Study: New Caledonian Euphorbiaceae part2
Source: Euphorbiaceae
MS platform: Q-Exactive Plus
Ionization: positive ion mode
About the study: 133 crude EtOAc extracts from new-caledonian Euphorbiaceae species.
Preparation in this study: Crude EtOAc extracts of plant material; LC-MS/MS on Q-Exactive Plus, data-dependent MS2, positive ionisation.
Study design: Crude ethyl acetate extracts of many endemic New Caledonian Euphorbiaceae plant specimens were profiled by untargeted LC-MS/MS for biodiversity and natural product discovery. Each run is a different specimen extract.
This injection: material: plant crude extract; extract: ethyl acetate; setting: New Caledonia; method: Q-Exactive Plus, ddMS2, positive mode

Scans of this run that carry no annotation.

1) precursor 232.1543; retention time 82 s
55.055=50 | 69.070=45 | 83.049=31 | 96.081=43 | 101.060=46 | 114.092=1000 | 115.075=33 | 132.102=178 | 214.144=271

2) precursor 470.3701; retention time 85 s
96.081=260 | 114.092=1000 | 209.165=419 | 227.175=884 | 244.202=485 | 322.248=356 | 340.259=397 | 357.286=445 | 453.344=225 | 470.371=395

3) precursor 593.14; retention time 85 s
430.120=201 | 491.113=311 | 495.108=66 | 509.123=1000 | 510.124=117 | 517.130=801 | 521.124=128 | 535.138=240 | 545.123=596 | 563.134=162

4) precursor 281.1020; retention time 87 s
81.034=1000 | 191.070=284 | 192.078=219 | 204.078=381 | 219.065=208 | 220.073=291 | 221.081=704 | 234.088=234 | 235.095=263 | 263.091=333

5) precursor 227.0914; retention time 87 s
139.075=257 | 152.047=129 | 155.070=106 | 166.062=251 | 167.004=96 | 167.070=1000 | 178.062=825 | 181.086=227 | 195.065=162 | 209.081=306

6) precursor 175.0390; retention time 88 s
91.055=146 | 105.070=7 | 119.049=90 | 119.086=15 | 125.003=7 | 131.049=32 | 133.102=12 | 147.044=105 | 147.081=16 | 175.039=1000

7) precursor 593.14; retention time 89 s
185.042=125 | 467.114=101 | 491.113=212 | 495.108=111 | 509.123=1000 | 517.128=720 | 521.123=167 | 529.128=116 | 535.137=266 | 545.124=566

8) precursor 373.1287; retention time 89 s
133.065=315 | 143.086=301 | 145.101=364 | 157.101=925 | 171.117=328 | 173.096=1000 | 187.112=398 | 197.096=394 | 201.091=303 | 215.107=599

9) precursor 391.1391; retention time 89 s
107.086=1000 | 145.101=256 | 149.023=524 | 153.091=325 | 157.101=522 | 159.117=273 | 169.101=293 | 175.111=475 | 187.112=301 | 215.106=473

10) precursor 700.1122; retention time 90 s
150.951=96 | 178.946=74 | 191.954=1000 | 204.962=100 | 209.964=162 | 215.971=130 | 234.971=72 | 293.986=77 | 496.064=148 | 520.065=183

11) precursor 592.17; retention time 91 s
185.042=136 | 203.052=128 | 227.838=29 | 326.843=30 | 398.320=34 | 509.121=50 | 517.130=41 | 592.171=1000

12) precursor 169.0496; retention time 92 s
61.011=40 | 81.034=67 | 93.034=47 | 109.029=261 | 111.044=81 | 124.112=43 | 126.031=195 | 134.920=82 | 141.055=1000 | 169.049=332

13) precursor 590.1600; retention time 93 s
64.043=287 | 64.047=117 | 185.042=218 | 489.097=34 | 507.106=175 | 515.109=99 | 519.102=34 | 533.120=34 | 543.104=147 | 590.155=1000

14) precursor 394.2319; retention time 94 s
266.184=309 | 267.187=21 | 377.206=10 | 394.231=1000

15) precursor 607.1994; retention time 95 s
148.009=24 | 185.042=96 | 187.855=27 | 445.149=36 | 547.178=50 | 575.173=681 | 576.174=51 | 607.199=1000

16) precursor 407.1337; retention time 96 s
107.086=287 | 109.028=449 | 145.101=802 | 157.101=251 | 173.096=614 | 177.055=245 | 201.091=278 | 251.107=272 | 263.091=1000 | 349.182=599

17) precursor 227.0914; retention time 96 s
55.018=51 | 73.029=443 | 114.092=45 | 123.044=97 | 140.047=440 | 155.070=348 | 167.004=75 | 181.049=1000 | 182.053=44 | 209.081=145

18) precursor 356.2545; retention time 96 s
85.065=123 | 96.081=72 | 113.060=97 | 113.107=35 | 114.092=1000 | 131.118=115 | 190.123=46 | 208.133=209 | 227.175=126 | 244.201=52

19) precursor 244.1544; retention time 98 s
85.065=716 | 86.069=21 | 113.060=415 | 114.092=1000 | 115.095=29 | 132.102=170 | 166.995=22 | 185.006=34

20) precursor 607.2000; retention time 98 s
185.042=78 | 248.760=20 | 445.144=21 | 547.180=42 | 575.173=960 | 576.180=135 | 607.199=1000

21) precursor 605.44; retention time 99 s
150.879=13 | 392.429=18 | 395.035=14 | 410.656=14 | 538.597=14 | 605.436=1000

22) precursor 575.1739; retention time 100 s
61.896=19 | 63.940=17 | 185.042=45 | 253.727=23 | 297.058=26 | 329.959=20 | 413.120=34 | 464.663=22 | 547.178=103 | 575.173=1000

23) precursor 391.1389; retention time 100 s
81.034=351 | 85.029=631 | 107.086=228 | 119.086=217 | 143.086=155 | 145.101=307 | 149.023=1000 | 173.096=324 | 363.143=560 | 373.127=148

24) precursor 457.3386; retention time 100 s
96.081=131 | 114.092=1000 | 131.118=95 | 209.165=77 | 227.175=372 | 228.160=156 | 244.202=146 | 340.258=119 | 357.287=103 | 439.326=134

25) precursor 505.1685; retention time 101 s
56.950=20 | 76.060=22 | 115.037=442 | 150.056=45 | 222.891=20 | 413.123=182 | 435.132=26 | 505.168=1000

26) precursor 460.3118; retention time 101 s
64.741=303 | 74.654=40 | 80.222=40 | 89.060=1000 | 96.774=76 | 133.086=325 | 174.631=41 | 198.280=42 | 224.074=41

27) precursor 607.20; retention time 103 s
63.953=191 | 63.956=219 | 123.885=28 | 185.043=31 | 297.056=29 | 547.176=137 | 552.470=28 | 575.173=1000 | 576.173=94 | 607.201=452

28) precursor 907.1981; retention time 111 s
235.006=89 | 289.052=1000 | 307.062=425 | 361.072=101 | 407.082=107 | 417.066=131 | 435.076=135 | 677.160=219 | 866.165=135 | 884.176=234

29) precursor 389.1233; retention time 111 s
143.085=295 | 145.101=294 | 157.101=265 | 185.096=318 | 197.096=379 | 243.101=586 | 251.108=393 | 315.122=305 | 343.118=812 | 371.112=1000

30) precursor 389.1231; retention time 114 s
107.086=579 | 119.086=952 | 133.101=501 | 143.086=635 | 145.101=852 | 157.101=1000 | 161.096=764 | 173.096=541 | 185.096=826 | 213.091=547

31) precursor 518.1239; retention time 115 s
63.971=420 | 97.008=140 | 171.023=497 | 173.096=225 | 189.034=218 | 209.039=206 | 261.069=365 | 279.080=241 | 341.096=176 | 495.108=1000

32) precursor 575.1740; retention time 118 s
135.005=117 | 185.042=214 | 189.053=61 | 297.058=1000 | 298.061=58 | 487.195=204 | 489.173=390 | 490.175=27 | 575.169=27

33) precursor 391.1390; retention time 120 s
107.086=1000 | 109.029=183 | 119.086=213 | 149.023=467 | 153.091=362 | 157.101=424 | 175.112=424 | 187.112=172 | 215.107=238 | 243.102=201

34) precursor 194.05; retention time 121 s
133.029=1000 | 134.032=145 | 137.060=181 | 149.060=134 | 165.055=207 | 166.058=36 | 177.055=25 | 178.026=428 | 179.030=66 | 194.053=920

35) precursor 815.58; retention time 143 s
64.097=88 | 107.960=6 | 192.207=6 | 260.241=6 | 493.163=6 | 815.580=1000

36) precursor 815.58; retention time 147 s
106.002=6 | 223.788=6 | 229.808=8 | 316.815=7 | 752.374=8 | 815.580=1000

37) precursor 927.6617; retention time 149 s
927.661=1000

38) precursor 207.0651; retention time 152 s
91.055=435 | 119.049=1000 | 147.044=955 | 151.075=84 | 157.040=135 | 175.039=901 | 179.070=188 | 184.969=157 | 192.041=271 | 207.065=817

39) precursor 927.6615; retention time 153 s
64.344=19 | 64.347=14 | 927.661=1000

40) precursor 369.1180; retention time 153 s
69.034=109 | 81.034=226 | 85.029=78 | 109.029=105 | 114.092=157 | 119.049=155 | 147.044=230 | 175.039=952 | 207.065=1000 | 208.068=47

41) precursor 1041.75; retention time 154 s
1040.745=912 | 1041.747=1000

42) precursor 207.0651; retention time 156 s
91.055=398 | 119.049=1000 | 120.053=62 | 147.044=872 | 157.040=125 | 175.039=892 | 179.070=117 | 184.969=96 | 192.042=218 | 207.065=302

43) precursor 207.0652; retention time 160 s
91.055=412 | 119.049=1000 | 147.044=911 | 157.039=107 | 175.039=847 | 176.042=54 | 179.070=117 | 184.969=168 | 192.041=257 | 207.065=339

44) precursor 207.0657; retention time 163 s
91.055=442 | 119.049=1000 | 147.044=870 | 157.040=113 | 175.039=798 | 176.042=62 | 179.070=122 | 184.969=173 | 192.042=206 | 207.065=296

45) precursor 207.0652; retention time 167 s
91.054=372 | 119.049=1000 | 147.044=878 | 157.039=99 | 175.039=771 | 176.042=56 | 179.070=113 | 184.969=204 | 192.041=202 | 207.065=329

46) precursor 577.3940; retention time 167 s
63.978=125 | 114.091=33 | 122.073=9 | 183.930=9 | 250.992=8 | 296.148=10 | 429.894=9 | 446.294=10 | 493.336=15 | 577.393=1000

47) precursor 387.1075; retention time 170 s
131.049=727 | 137.060=209 | 145.065=255 | 150.067=259 | 162.067=1000 | 179.033=197 | 207.028=830 | 209.044=341 | 263.053=197 | 337.070=419

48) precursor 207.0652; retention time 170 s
91.055=392 | 119.049=1000 | 147.044=873 | 157.039=104 | 164.047=53 | 175.039=819 | 179.070=130 | 184.969=164 | 192.041=182 | 207.065=295

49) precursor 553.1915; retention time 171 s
114.091=143 | 119.049=91 | 147.044=107 | 153.054=44 | 169.049=363 | 175.039=678 | 184.073=284 | 185.079=118 | 207.065=1000 | 208.068=54

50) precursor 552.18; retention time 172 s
114.091=212 | 119.049=35 | 147.044=50 | 153.055=34 | 169.049=1000 | 170.052=29 | 175.039=624 | 184.073=859 | 185.080=46 | 207.065=722

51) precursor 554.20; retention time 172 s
114.091=134 | 119.049=117 | 147.044=179 | 169.049=83 | 175.039=769 | 176.042=120 | 184.073=94 | 185.080=150 | 207.065=1000 | 208.068=180

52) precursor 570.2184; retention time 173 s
71.081=45 | 87.996=38 | 114.091=325 | 153.054=80 | 175.038=540 | 185.081=338 | 207.065=1000 | 270.248=52 | 435.100=55

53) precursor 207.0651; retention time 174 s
91.055=375 | 99.044=70 | 119.049=1000 | 147.044=888 | 157.040=113 | 175.039=837 | 179.070=120 | 184.969=170 | 192.041=226 | 207.065=323

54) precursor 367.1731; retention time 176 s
114.092=76 | 128.955=59 | 132.057=64 | 161.060=66 | 207.064=66 | 238.860=60 | 320.066=82 | 320.999=66 | 335.090=209 | 367.171=1000

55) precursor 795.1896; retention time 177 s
114.092=90 | 207.064=44 | 229.011=953 | 230.014=47 | 300.065=40 | 409.089=1000 | 410.096=117 | 487.651=43 | 521.098=41 | 698.897=46

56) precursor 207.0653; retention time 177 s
91.055=443 | 119.049=1000 | 147.044=935 | 157.040=103 | 164.047=253 | 175.039=937 | 179.070=153 | 184.969=206 | 192.041=479 | 207.065=977

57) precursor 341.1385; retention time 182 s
114.091=538 | 137.060=1000 | 177.055=190 | 178.058=191 | 187.075=363 | 239.071=204 | 263.107=286 | 270.088=308 | 271.096=306 | 291.101=484

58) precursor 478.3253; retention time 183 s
107.018=13 | 114.091=124 | 146.027=12 | 148.968=15 | 151.040=14 | 164.073=11 | 334.096=13 | 478.324=1000

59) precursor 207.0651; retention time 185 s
91.054=413 | 119.049=1000 | 147.044=801 | 157.039=130 | 164.046=76 | 175.039=836 | 179.070=134 | 184.969=264 | 192.041=227 | 207.065=363

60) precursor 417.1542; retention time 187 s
114.092=45 | 131.049=82 | 132.056=82 | 160.052=48 | 161.060=148 | 167.070=1000 | 173.060=229 | 181.049=523 | 191.070=195 | 205.085=47
